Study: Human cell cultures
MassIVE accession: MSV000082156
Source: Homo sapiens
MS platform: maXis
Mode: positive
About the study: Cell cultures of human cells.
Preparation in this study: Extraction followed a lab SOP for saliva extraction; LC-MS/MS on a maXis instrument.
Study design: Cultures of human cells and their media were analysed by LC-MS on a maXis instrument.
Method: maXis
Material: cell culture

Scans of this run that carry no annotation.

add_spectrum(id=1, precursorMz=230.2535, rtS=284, ms2={102.967: 867, 113.138: 988, 115.961: 878, 121.056: 737, 164.908: 888, 164.964: 807, 176.968: 212, 194.959: 999, 207.882: 746})

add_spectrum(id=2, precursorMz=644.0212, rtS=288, ms2={129.138: 307, 197.093: 653, 287.065: 584, 294.779: 880, 343.792: 633, 381.706: 445, 423.693: 425, 486.661: 455, 525.690: 999, 538.887: 989, 567.697: 673, 607.737: 366, 617.985: 366, 625.016: 643, 642.377: 119})

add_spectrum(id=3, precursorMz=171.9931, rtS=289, ms2={83.933: 335, 89.908: 128, 130.974: 371, 148.976: 999, 149.939: 270, 167.975: 168})

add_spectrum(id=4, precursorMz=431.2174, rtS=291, ms2={79.057: 97, 82.037: 89, 105.067: 88, 111.039: 64, 129.060: 150, 133.068: 999, 133.103: 89, 151.074: 93, 199.112: 94, 224.037: 97, 261.121: 67, 279.126: 96, 291.868: 73, 297.133: 376, 298.130: 71, 330.802: 76, 392.996: 55, 407.841: 64})

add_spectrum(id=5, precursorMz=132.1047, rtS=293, ms2={86.099: 925, 100.012: 162, 111.024: 285, 114.955: 101, 132.103: 999})

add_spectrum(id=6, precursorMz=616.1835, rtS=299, ms2={146.084: 68, 182.995: 63, 200.853: 33, 209.983: 36, 236.951: 45, 302.309: 50, 325.933: 56, 350.032: 45, 370.172: 49, 385.203: 28, 413.749: 59, 418.020: 43, 469.098: 37, 482.130: 54, 483.097: 59, 483.133: 62, 485.745: 31, 497.106: 63, 497.146: 111, 498.149: 160, 499.150: 93, 515.459: 55, 529.110: 49, 539.988: 53, 548.308: 53, 554.755: 49, 555.164: 115, 555.206: 52, 557.157: 395, 558.172: 153, 559.571: 36, 572.158: 41, 598.167: 29, 600.185: 33, 614.189: 50, 616.177: 999})

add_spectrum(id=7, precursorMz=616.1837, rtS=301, ms2={192.994: 93, 370.774: 84, 406.775: 64, 416.062: 79, 439.099: 71, 467.085: 49, 480.834: 44, 483.127: 50, 484.140: 84, 485.145: 115, 489.293: 55, 491.027: 53, 496.141: 69, 496.175: 63, 497.141: 199, 498.146: 574, 499.147: 261, 499.591: 42, 500.151: 119, 512.111: 47, 525.186: 46, 529.116: 46, 539.981: 48, 542.126: 57, 555.110: 54, 555.149: 47, 556.158: 76, 557.165: 999, 558.168: 239, 559.186: 179, 560.154: 63, 573.004: 55, 576.748: 43, 589.362: 46, 613.871: 44, 614.169: 177})

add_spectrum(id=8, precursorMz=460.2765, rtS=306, ms2={111.049: 146, 119.086: 999, 120.088: 157, 135.082: 226, 257.892: 67, 264.055: 64, 279.810: 78, 306.227: 79, 319.890: 124, 347.025: 85, 397.171: 88, 413.876: 69, 415.214: 432, 415.847: 87, 416.217: 206, 417.221: 93, 437.089: 119, 438.713: 70, 460.276: 462})

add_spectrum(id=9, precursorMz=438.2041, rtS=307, ms2={191.897: 682, 196.106: 999, 265.853: 926, 288.845: 406, 311.141: 414, 324.237: 560, 326.157: 414, 337.020: 617, 355.164: 260, 357.848: 317, 361.224: 626, 362.764: 504, 366.806: 227, 373.782: 853, 377.839: 374, 387.842: 463, 407.205: 528, 415.799: 520, 423.786: 317})

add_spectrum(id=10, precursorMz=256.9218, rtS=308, ms2={156.888: 202, 168.138: 110, 176.989: 189, 195.139: 247, 201.132: 244, 233.900: 999, 235.903: 192, 239.147: 263, 245.753: 55, 246.906: 89, 249.858: 275, 251.883: 165, 255.210: 199})

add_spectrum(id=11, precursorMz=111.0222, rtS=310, ms2={97.009: 999, 100.016: 421, 109.022: 539})

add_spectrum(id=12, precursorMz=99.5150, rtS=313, ms2={99.512: 999, 100.009: 325})

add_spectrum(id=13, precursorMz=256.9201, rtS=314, ms2={113.052: 215, 142.091: 332, 185.157: 252, 191.177: 403, 191.890: 270, 192.869: 283, 202.866: 227, 210.874: 166, 215.892: 473, 215.912: 246, 220.176: 184, 225.886: 178, 233.899: 999, 234.909: 836, 235.873: 283, 239.225: 301, 251.906: 968, 252.916: 633, 253.902: 307, 254.958: 249})

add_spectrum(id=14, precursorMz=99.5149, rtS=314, ms2={79.000: 999, 88.009: 795, 88.025: 569, 97.012: 547})

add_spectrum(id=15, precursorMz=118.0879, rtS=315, ms2={118.088: 999})

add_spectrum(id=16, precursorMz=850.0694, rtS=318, ms2={127.148: 203, 138.056: 189, 209.123: 104, 215.138: 140, 220.062: 149, 241.126: 113, 249.936: 126, 261.162: 104, 284.110: 142, 320.937: 226, 343.217: 113, 435.241: 111, 451.973: 176, 470.966: 128, 481.702: 190, 482.160: 172, 503.702: 120, 543.973: 119, 549.001: 126, 557.846: 194, 564.975: 106, 571.638: 113, 597.373: 129, 655.976: 101, 784.767: 113, 787.471: 140, 804.665: 144, 808.006: 999, 808.616: 115, 808.990: 207, 815.400: 298, 817.425: 264, 827.943: 162, 833.892: 144, 843.896: 106, 845.992: 131})

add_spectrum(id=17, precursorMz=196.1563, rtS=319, ms2={83.932: 419, 91.057: 396, 145.103: 458, 172.973: 999, 173.137: 731, 174.974: 536, 176.961: 240, 179.137: 508, 183.974: 502, 190.990: 446, 191.152: 564, 192.143: 402})

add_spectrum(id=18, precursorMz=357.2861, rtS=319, ms2={100.044: 591, 109.099: 464, 115.961: 401, 117.960: 415, 125.031: 485, 133.031: 471, 137.099: 647, 149.136: 584, 156.141: 718, 159.113: 584, 175.149: 464, 181.120: 696, 195.143: 999, 201.120: 415, 201.156: 570, 203.182: 359, 204.186: 837, 223.170: 556, 229.155: 373, 241.144: 507, 243.210: 401, 247.180: 464, 256.811: 745, 263.206: 577, 273.234: 443, 275.207: 387, 294.951: 535, 297.831: 429, 301.211: 598, 316.232: 647, 322.266: 394, 322.366: 485, 322.395: 464, 333.086: 696, 333.979: 492, 339.372: 387})

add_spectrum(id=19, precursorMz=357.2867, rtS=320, ms2={115.965: 170, 117.964: 471, 125.027: 113, 135.115: 773, 140.900: 396, 145.103: 877, 155.100: 754, 175.146: 679, 189.030: 622, 207.139: 999, 211.139: 735, 211.171: 264, 215.180: 820, 216.187: 679, 229.188: 962, 235.898: 782, 261.027: 603, 264.196: 631, 293.179: 603, 301.204: 697, 308.209: 660, 312.266: 434, 328.341: 905, 333.824: 245, 351.845: 518, 352.858: 641, 355.273: 971})

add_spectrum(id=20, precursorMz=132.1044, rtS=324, ms2={86.098: 999, 88.007: 358, 108.896: 140, 115.962: 271})

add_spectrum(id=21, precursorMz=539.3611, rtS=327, ms2={142.941: 95, 179.083: 109, 181.096: 97, 184.073: 606, 186.087: 116, 273.799: 122, 281.173: 999, 282.173: 368, 297.938: 104, 321.935: 48, 330.822: 87, 334.071: 60, 401.976: 95, 486.828: 63, 495.945: 81, 498.497: 97, 523.217: 93, 524.335: 48, 537.001: 88})

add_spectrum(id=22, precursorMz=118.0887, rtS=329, ms2={116.972: 236, 117.959: 181, 118.047: 49, 118.085: 999})

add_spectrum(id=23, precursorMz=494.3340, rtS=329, ms2={183.006: 75, 184.073: 999, 185.078: 100, 210.029: 58, 261.043: 90, 277.926: 130, 285.008: 100, 333.718: 87, 350.869: 133, 361.313: 123, 376.930: 72, 410.673: 84, 414.799: 65, 450.777: 100, 459.416: 100})

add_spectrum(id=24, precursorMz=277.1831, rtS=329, ms2={115.968: 235, 117.096: 124, 118.073: 387, 135.088: 410, 143.001: 272, 147.049: 437, 156.992: 359, 165.042: 345, 167.033: 396, 191.089: 290, 195.923: 382, 213.917: 304, 220.088: 309, 221.117: 658, 222.119: 999, 245.907: 69, 261.140: 230, 261.234: 55, 275.266: 180, 277.186: 336})

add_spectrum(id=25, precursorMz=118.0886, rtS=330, ms2={115.961: 125, 118.085: 999})

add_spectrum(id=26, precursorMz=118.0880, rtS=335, ms2={117.960: 261, 118.087: 999})

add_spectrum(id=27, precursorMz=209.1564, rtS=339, ms2={149.068: 121, 155.104: 33, 165.947: 209, 171.026: 179, 175.092: 173, 182.999: 212, 209.153: 999})

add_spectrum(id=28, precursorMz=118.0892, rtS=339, ms2={76.931: 129, 118.089: 999})

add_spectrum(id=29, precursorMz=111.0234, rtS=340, ms2={91.008: 593, 97.031: 999, 98.964: 901, 100.012: 560, 109.006: 975})

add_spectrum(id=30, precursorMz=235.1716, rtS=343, ms2={163.075: 85, 180.114: 61, 211.919: 107, 213.971: 87, 235.170: 999})
